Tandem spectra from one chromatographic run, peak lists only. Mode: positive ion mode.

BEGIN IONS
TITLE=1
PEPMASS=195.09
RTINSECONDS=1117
89.042 3
126.925 4
134.980 5
138.042 24
148.979 7
162.808 100
176.987 16
END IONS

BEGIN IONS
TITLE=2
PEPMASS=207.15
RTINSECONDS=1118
71.954 11
88.939 51
132.940 79
134.924 7
144.968 38
147.056 8
150.943 100
160.978 13
162.885 7
165.124 20
171.082 6
173.917 8
178.850 8
189.064 41
END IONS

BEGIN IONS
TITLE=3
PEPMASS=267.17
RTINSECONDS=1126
98.947 18
137.038 17
154.883 32
192.915 24
207.001 23
211.032 46
219.120 19
220.859 16
225.113 20
231.929 13
235.047 63
237.048 16
248.981 100
250.165 29
END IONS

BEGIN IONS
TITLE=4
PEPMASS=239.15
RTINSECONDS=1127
161.099 10
171.061 8
179.202 7
181.954 100
193.006 20
194.226 9
194.972 29
197.044 13
203.034 19
207.051 85
220.926 79
222.848 7
223.888 8
224.834 10
END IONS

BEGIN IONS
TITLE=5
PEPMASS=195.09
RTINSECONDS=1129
121.099 4
126.986 5
131.039 9
132.975 7
135.002 13
137.910 100
149.057 17
150.016 4
152.979 4
159.115 5
167.032 4
176.952 55
END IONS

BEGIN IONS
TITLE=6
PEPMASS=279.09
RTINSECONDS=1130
148.887 86
200.949 93
204.765 100
222.985 6
233.150 6
246.929 45
261.206 5
END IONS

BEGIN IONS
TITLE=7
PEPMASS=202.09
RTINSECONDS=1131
132.040 5
136.867 4
141.982 8
145.829 100
159.980 6
169.952 59
171.980 7
173.857 7
184.054 38
184.996 25
END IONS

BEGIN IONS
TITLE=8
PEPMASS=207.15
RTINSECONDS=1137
72.002 10
88.961 43
101.112 6
129.019 10
133.007 42
145.056 32
147.009 8
151.021 100
160.992 12
162.845 6
165.006 9
178.995 4
185.040 3
189.071 33
END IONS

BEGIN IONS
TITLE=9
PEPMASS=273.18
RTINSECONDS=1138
158.946 6
171.122 5
185.165 5
199.075 7
199.923 9
204.884 26
208.770 5
214.932 6
217.089 5
226.799 13
229.017 9
241.005 39
245.244 4
255.089 100
END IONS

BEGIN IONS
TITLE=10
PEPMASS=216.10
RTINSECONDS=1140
84.953 10
133.052 11
145.074 16
157.101 9
170.127 21
171.018 24
171.794 16
173.051 28
173.935 100
182.923 8
183.876 60
187.828 14
198.057 21
199.002 57
END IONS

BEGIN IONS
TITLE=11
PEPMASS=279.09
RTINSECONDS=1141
148.904 60
200.937 92
204.796 100
218.842 4
223.106 5
232.962 4
246.962 44
261.099 10
END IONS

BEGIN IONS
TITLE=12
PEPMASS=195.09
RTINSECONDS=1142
137.105 4
137.960 34
149.074 3
151.043 4
162.801 100
166.930 4
177.001 17
END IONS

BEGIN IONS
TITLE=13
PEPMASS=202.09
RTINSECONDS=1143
112.954 4
124.082 9
137.962 6
142.099 8
142.915 8
145.982 100
166.114 5
169.171 6
169.950 39
184.993 23
END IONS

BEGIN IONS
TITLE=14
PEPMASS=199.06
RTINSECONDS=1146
71.978 22
74.007 4
82.982 8
99.947 7
108.988 7
112.845 6
125.036 58
126.044 100
134.967 28
154.854 62
162.910 7
166.836 93
171.062 5
180.939 25
END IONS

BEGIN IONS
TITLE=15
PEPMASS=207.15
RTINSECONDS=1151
71.983 13
88.944 23
130.998 4
132.927 61
145.076 38
149.035 3
150.981 100
160.899 8
165.158 8
174.800 31
176.875 4
178.949 5
188.968 30
END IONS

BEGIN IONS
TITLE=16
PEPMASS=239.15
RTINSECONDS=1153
88.993 11
90.999 11
133.078 19
151.112 13
162.991 10
171.104 12
178.956 9
182.018 70
192.995 9
195.062 32
203.088 10
206.848 100
211.002 9
220.990 50
END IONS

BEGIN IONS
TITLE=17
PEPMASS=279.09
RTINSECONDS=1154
148.835 68
200.945 58
204.758 100
219.015 4
222.868 3
232.947 8
246.865 39
261.164 5
END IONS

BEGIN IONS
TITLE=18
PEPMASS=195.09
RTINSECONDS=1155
96.944 9
107.008 6
130.906 10
133.003 20
135.165 6
136.114 7
137.011 14
137.862 93
149.011 23
151.154 6
153.108 24
167.062 13
177.008 100
179.919 8
END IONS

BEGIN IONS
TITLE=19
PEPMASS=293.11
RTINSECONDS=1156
160.026 58
167.121 12
201.033 52
215.058 16
219.103 11
224.918 10
230.795 43
243.220 11
244.925 34
246.897 33
249.237 10
261.089 52
273.257 10
275.028 100
END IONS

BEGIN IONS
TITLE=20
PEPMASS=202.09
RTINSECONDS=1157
120.109 3
124.063 26
132.061 8
142.089 7
143.039 4
145.885 100
156.105 6
156.908 7
157.926 8
160.100 6
169.891 44
172.912 5
184.033 19
184.929 10
END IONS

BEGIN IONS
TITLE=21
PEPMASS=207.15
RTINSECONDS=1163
71.885 20
89.060 25
90.977 4
106.922 7
129.075 8
132.880 62
145.034 43
146.952 10
151.030 100
162.121 7
162.956 6
164.972 25
174.820 44
189.057 25
END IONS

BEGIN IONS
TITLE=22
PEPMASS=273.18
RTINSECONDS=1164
191.031 3
201.147 5
202.993 4
204.816 28
215.020 15
217.023 4
227.067 21
236.931 4
240.228 4
240.959 35
245.009 7
255.078 100
256.115 9
257.929 5
END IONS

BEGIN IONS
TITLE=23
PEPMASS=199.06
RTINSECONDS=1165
71.979 8
98.943 8
110.962 19
114.987 7
121.006 6
124.922 16
125.866 100
134.959 14
142.935 8
153.063 22
154.915 44
166.843 71
171.014 8
181.062 36
END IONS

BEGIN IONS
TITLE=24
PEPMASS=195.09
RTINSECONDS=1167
88.923 10
123.074 4
130.927 5
132.999 4
137.983 32
149.035 7
153.004 4
162.935 100
177.071 21
END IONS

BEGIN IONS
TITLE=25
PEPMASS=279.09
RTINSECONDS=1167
148.854 65
200.920 76
204.099 8
204.788 100
223.122 4
233.046 6
246.920 28
261.129 6
END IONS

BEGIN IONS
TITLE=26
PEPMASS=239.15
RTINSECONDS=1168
71.961 9
78.003 5
90.896 10
171.013 9
179.143 5
182.022 97
182.979 7
192.938 6
194.953 53
197.059 20
203.074 12
206.977 100
209.077 15
221.047 77
END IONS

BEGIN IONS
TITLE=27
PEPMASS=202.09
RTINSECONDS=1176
71.953 10
113.999 4
123.878 15
131.975 5
145.887 100
160.014 3
169.903 36
173.938 8
184.066 11
185.081 16
END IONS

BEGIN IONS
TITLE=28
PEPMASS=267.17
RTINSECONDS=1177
98.899 20
151.041 12
154.954 21
206.956 16
207.923 9
209.136 24
211.087 47
220.912 31
223.003 11
234.057 15
234.976 64
238.969 12
248.957 100
250.120 25
END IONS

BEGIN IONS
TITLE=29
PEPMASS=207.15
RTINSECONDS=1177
71.934 6
88.941 40
132.935 75
144.919 44
147.070 6
150.954 100
160.930 18
162.927 6
165.017 11
174.850 56
178.936 9
189.049 25
END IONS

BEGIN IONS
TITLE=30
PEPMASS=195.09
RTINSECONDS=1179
120.950 3
130.845 9
132.951 4
134.987 13
137.850 100
138.864 3
148.976 21
151.061 6
162.180 8
166.894 13
177.024 38
END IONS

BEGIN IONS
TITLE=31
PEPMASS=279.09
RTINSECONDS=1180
148.816 66
200.950 75
204.768 100
222.904 4
232.899 9
246.946 30
261.183 7
END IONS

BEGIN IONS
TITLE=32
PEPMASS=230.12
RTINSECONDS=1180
173.980 100
185.958 17
188.066 25
198.186 18
202.063 11
212.106 18
213.016 16
END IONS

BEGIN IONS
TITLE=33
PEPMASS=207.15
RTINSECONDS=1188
71.972 20
90.940 4
100.990 7
129.147 7
132.851 47
143.899 7
145.030 26
146.976 8
151.037 100
160.993 4
164.986 24
174.925 60
179.136 4
188.990 31
END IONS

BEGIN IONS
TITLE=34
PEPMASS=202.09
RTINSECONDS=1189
124.045 8
132.025 9
138.952 3
142.062 7
145.088 8
145.838 100
158.086 5
160.016 9
169.866 67
172.034 4
174.109 11
184.117 25
184.927 18
END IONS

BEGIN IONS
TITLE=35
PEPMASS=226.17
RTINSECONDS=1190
119.085 5
141.972 4
143.989 8
155.926 7
162.903 8
168.006 7
169.941 100
180.023 23
183.919 59
191.204 6
193.946 10
207.826 27
208.920 12
211.197 14
END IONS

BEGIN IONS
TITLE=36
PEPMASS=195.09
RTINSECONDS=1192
130.841 8
132.832 9
136.002 3
137.899 37
162.828 100
177.026 21
END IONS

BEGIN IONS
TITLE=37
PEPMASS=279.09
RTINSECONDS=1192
148.858 75
200.954 78
203.896 4
204.816 100
218.842 5
222.885 8
232.916 9
246.906 31
261.054 4
END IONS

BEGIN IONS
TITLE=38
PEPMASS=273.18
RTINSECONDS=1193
109.090 4
133.914 5
169.023 9
173.080 8
175.061 13
199.038 19
200.081 10
204.932 47
215.051 20
216.071 6
226.957 38
240.965 65
244.837 5
254.962 100
END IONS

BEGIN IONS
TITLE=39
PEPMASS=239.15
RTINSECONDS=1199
91.001 13
133.128 9
151.158 8
166.982 8
171.117 8
174.891 5
178.933 5
182.050 61
182.909 6
193.018 36
195.111 28
206.916 100
208.968 10
221.024 64
END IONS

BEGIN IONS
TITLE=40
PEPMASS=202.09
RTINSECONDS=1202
110.081 5
113.060 3
130.003 4
131.844 12
145.999 100
155.849 3
156.803 3
158.065 14
159.036 3
168.989 6
169.865 93
173.957 6
184.069 7
184.953 22
END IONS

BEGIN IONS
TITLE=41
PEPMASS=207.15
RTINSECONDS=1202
71.939 11
88.989 47
122.956 5
128.981 13
133.000 56
144.946 31
147.015 6
151.053 100
160.974 8
164.911 23
173.979 8
174.835 64
178.962 9
189.003 36
END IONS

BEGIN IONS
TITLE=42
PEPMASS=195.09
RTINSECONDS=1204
89.042 5
97.023 8
110.083 5
132.838 8
134.976 4
136.916 4
137.838 100
148.958 8
150.968 5
152.956 15
162.045 9
176.882 48
END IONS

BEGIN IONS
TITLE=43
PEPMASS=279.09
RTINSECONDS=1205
148.866 70
200.901 66
204.177 10
204.803 100
223.016 4
232.964 9
247.080 39
261.011 6
END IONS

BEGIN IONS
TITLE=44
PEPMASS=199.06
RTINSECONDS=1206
71.928 22
84.884 15
98.912 5
106.996 6
110.925 8
124.912 19
125.919 74
134.887 8
139.072 6
153.033 5
154.836 41
166.821 100
168.983 9
181.048 38
END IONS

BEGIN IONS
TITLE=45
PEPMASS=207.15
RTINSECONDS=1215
72.011 7
88.861 28
129.142 7
130.916 8
132.872 46
136.961 5
144.937 38
146.996 11
149.027 6
151.001 100
161.013 4
164.962 15
176.862 8
188.972 40
END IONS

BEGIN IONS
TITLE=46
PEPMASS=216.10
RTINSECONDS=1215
107.097 8
122.867 6
132.924 6
138.000 8
156.046 7
169.923 7
171.113 46
173.981 100
183.921 36
188.001 20
188.978 10
197.980 56
199.120 26
205.867 6
END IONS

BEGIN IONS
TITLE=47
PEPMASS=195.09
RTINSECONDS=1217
88.934 8
107.078 6
130.930 15
132.893 12
134.839 5
135.999 5
137.992 100
149.028 12
153.012 7
161.845 4
167.053 10
177.078 58
177.907 7
END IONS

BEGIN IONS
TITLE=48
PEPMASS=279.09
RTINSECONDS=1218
148.846 62
200.919 55
204.810 100
223.028 6
233.018 7
246.904 42
261.102 8
END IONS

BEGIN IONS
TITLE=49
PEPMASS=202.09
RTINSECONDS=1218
101.974 3
113.962 4
124.074 13
132.116 4
142.039 4
145.865 100
148.955 3
166.163 7
170.015 55
173.150 9
173.917 28
183.993 23
185.066 33
END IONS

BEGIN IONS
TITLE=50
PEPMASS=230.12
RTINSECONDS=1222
145.070 6
150.944 4
155.844 4
173.877 100
183.986 3
186.948 9
187.994 9
197.974 25
202.024 4
212.091 6
212.992 13
213.818 4
END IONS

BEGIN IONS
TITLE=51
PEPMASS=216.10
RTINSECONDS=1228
128.962 5
129.965 9
131.920 17
141.920 6
145.189 7
152.003 18
160.006 12
171.955 6
173.036 35
174.033 100
183.849 26
187.880 23
198.135 23
199.075 57
END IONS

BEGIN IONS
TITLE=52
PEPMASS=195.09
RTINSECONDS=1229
80.886 9
123.068 5
130.896 12
132.981 12
134.930 5
136.035 3
137.877 100
149.096 36
151.199 3
162.183 11
166.963 15
176.936 49
178.039 4
END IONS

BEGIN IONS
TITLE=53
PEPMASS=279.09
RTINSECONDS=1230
148.969 57
166.978 9
200.886 100
204.778 83
207.085 4
223.020 6
233.109 10
247.106 35
261.083 10
END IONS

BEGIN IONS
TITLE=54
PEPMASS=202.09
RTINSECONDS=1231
114.863 5
123.980 10
127.910 5
132.036 5
142.083 12
144.903 6
145.956 100
155.987 10
167.062 7
169.940 80
172.027 5
174.031 31
184.061 28
184.958 47
END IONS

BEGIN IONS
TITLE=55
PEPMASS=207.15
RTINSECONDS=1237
71.984 10
88.923 40
132.942 48
138.978 6
145.013 29
147.110 6
148.967 5
150.900 100
160.985 10
162.849 9
165.162 9
174.826 60
189.011 33
191.915 7
END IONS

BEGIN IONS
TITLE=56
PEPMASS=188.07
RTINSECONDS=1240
82.974 4
144.027 5
145.905 100
155.940 23
169.977 67
171.029 24
173.028 14
END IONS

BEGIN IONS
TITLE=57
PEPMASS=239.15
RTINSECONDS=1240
132.954 20
160.941 18
165.049 11
170.984 9
179.078 14
180.831 8
182.066 63
193.034 17
193.984 12
194.837 23
197.082 10
206.965 100
221.114 33
222.236 17
END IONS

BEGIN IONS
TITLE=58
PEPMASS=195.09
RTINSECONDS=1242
80.874 10
88.942 18
96.929 7
121.087 6
130.871 10
133.037 8
136.061 5
137.070 7
137.970 100
138.945 3
149.083 22
152.968 11
176.995 88
177.945 4
END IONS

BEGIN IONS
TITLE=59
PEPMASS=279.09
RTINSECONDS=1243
148.839 87
200.974 95
204.124 4
204.772 100
211.099 4
223.001 6
232.952 8
237.190 4
246.925 47
261.148 10
END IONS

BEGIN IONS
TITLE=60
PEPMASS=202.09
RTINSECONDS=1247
102.085 4
123.938 12
139.048 4
141.923 3
143.127 3
145.862 100
169.962 27
184.923 15
END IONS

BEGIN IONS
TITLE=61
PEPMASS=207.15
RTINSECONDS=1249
88.905 40
101.043 11
129.021 17
132.929 62
144.890 47
150.914 100
161.029 6
161.956 5
164.992 21
171.036 8
173.828 5
176.980 5
189.005 50
189.953 10
END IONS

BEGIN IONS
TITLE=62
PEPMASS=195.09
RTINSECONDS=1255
133.078 3
137.994 38
148.992 8
162.808 100
166.966 4
177.060 15
END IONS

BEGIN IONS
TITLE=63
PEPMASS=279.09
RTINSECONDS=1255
148.897 84
200.952 70
204.057 4
204.800 100
221.009 5
222.977 9
232.994 9
242.999 3
246.947 50
261.032 10
END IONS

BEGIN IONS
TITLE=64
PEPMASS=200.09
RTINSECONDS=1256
81.038 3
87.995 11
125.965 19
126.904 30
136.037 3
139.043 5
142.000 3
154.887 47
155.938 9
167.995 63
171.014 17
171.921 100
182.082 60
183.042 8
END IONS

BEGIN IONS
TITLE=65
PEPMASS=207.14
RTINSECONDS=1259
88.917 40
116.929 7
118.952 6
129.090 6
132.912 62
145.058 28
146.925 9
150.969 100
161.900 5
162.946 8
165.010 17
178.110 6
179.002 7
189.010 27
END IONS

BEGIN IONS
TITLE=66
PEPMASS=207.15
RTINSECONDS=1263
72.053 6
88.928 25
91.022 4
132.934 44
135.028 5
145.091 20
147.012 5
150.917 100
160.911 5
162.800 5
164.850 6
174.929 66
189.029 14
189.981 6
END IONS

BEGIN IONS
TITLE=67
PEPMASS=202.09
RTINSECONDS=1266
122.948 4
145.871 100
156.029 12
157.033 4
159.962 5
169.938 80
174.017 23
174.948 4
183.968 23
184.855 47
END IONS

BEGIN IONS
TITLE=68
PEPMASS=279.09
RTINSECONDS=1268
148.888 58
200.900 52
204.868 100
210.927 3
222.852 5
233.063 6
246.947 39
260.991 6
END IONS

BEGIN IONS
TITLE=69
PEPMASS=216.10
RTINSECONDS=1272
110.038 15
132.168 7
132.990 9
138.916 8
145.840 6
152.079 6
156.858 15
160.034 8
171.068 27
173.042 21
173.894 100
183.890 47
187.169 8
199.038 29
END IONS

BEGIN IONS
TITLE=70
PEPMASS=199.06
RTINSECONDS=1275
72.054 7
84.876 10
111.090 8
125.012 20
125.944 39
134.820 5
142.856 7
153.009 5
154.937 16
162.948 8
166.214 5
166.832 100
168.898 8
181.072 23
END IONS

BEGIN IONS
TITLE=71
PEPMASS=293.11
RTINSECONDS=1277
90.960 40
159.918 62
191.145 12
201.021 100
205.129 9
224.769 56
233.220 20
244.931 14
246.799 64
257.236 24
261.014 26
262.088 21
275.059 54
276.244 11
END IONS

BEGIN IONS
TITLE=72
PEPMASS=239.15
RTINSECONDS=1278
77.992 9
90.997 16
111.061 7
138.005 6
154.971 7
163.122 10
170.986 8
179.111 9
182.107 65
192.982 25
194.976 23
202.848 17
207.035 76
220.948 100
END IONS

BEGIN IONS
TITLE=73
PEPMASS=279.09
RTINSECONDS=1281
148.861 75
200.892 76
204.768 100
210.927 3
222.926 7
233.012 9
246.996 45
261.072 9
END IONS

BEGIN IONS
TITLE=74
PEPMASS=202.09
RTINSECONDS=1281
124.038 13
137.835 6
145.895 100
156.902 4
160.077 7
169.957 62
173.991 5
184.018 14
185.142 19
END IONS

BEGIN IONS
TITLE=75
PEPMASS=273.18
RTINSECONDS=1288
90.891 6
107.014 7
152.825 7
163.070 5
183.093 6
185.200 15
204.993 52
208.949 10
214.983 15
227.006 22
230.931 5
240.898 54
255.060 100
256.105 6
END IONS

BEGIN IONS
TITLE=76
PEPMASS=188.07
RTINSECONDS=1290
96.871 4
131.922 10
137.996 14
145.968 100
155.856 77
156.969 5
159.880 19
170.068 27
171.201 11
172.885 25
178.901 16
END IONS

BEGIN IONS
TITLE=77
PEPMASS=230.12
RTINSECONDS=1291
100.129 6
153.028 5
173.977 100
186.984 10
187.894 8
194.023 16
195.158 5
197.983 40
212.031 29
212.897 48
END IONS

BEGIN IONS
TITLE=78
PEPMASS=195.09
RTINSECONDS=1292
88.997 4
137.989 24
148.927 8
162.816 100
176.959 12
END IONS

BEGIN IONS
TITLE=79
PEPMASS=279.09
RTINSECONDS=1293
148.842 81
200.912 53
204.768 100
223.071 5
232.905 3
235.044 4
246.978 31
261.048 8
END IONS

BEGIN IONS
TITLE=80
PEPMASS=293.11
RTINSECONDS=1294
90.995 55
142.122 10
160.109 50
185.030 17
201.016 49
209.081 12
214.920 34
220.912 12
224.889 33
232.921 18
261.114 31
264.852 31
274.891 100
289.278 11
END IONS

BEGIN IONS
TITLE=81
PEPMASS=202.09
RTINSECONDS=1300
101.879 5
136.144 5
142.063 11
145.851 100
157.125 4
169.956 57
173.938 6
183.983 17
184.932 24
END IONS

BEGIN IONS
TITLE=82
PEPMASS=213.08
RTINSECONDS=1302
71.955 3
77.976 13
88.033 7
108.954 3
131.090 7
139.006 16
152.886 14
166.918 8
168.955 6
171.104 51
177.086 20
180.899 86
185.094 100
195.031 66
END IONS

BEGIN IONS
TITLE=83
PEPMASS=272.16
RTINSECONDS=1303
100.112 4
131.128 6
144.049 6
172.115 7
198.951 100
200.049 3
211.106 5
214.217 13
226.242 10
228.001 12
235.972 11
239.851 25
254.156 40
254.899 14
END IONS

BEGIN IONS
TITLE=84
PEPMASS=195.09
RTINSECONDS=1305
84.907 6
88.974 25
96.945 10
110.077 5
120.924 9
130.845 18
132.992 25
134.985 6
137.885 100
149.083 10
152.972 13
164.146 9
165.023 13
177.010 59
END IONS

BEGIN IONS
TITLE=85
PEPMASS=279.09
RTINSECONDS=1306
148.918 71
200.911 57
204.786 100
222.976 5
233.002 5
246.942 37
261.093 7
END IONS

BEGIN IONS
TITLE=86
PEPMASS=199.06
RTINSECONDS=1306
72.056 16
124.989 36
126.027 100
128.020 6
134.938 11
136.938 6
139.949 8
143.044 10
153.143 15
154.807 28
157.025 5
168.919 9
171.017 18
181.101 70
END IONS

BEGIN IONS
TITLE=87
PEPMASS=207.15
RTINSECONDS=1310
71.992 12
100.894 6
123.036 5
132.889 69
144.933 26
147.026 6
148.975 4
151.025 100
165.027 12
173.829 8
174.815 78
188.934 23
190.026 6
192.845 5
END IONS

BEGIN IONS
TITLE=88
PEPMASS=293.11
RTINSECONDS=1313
90.886 100
162.984 22
164.891 11
185.036 12
200.963 32
210.942 9
218.905 18
224.926 54
230.854 64
246.760 77
255.236 19
261.029 79
275.189 38
275.832 10
END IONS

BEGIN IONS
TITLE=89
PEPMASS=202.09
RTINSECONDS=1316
123.994 21
125.108 3
131.923 7
144.107 4
145.089 4
145.925 100
155.955 7
167.116 5
169.864 68
172.109 4
184.079 23
185.040 26
END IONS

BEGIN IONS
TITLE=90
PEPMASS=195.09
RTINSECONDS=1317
130.929 5
132.999 5
134.939 5
138.042 17
152.870 7
162.801 100
176.919 15
END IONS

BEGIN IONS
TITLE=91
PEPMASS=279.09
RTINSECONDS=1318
148.835 100
200.951 83
218.974 5
220.823 7
222.821 6
232.908 8
246.917 49
261.254 7
END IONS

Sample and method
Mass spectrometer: LTQ Orbitrap XL
Study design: Non-target screening of polar organic contaminants in Swiss wastewater effluent using high resolution MS/MS.
Preparation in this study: LC-HRMS/MS on LTQ Orbitrap XL, positive electrospray ionization mode.
Sample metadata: material: wastewater effluent; method: positive mode, LTQ Orbitrap XL
Study: Characterising Swiss Wastewater with HR-MS/MS 2014
Keywords: Wastewater effluent
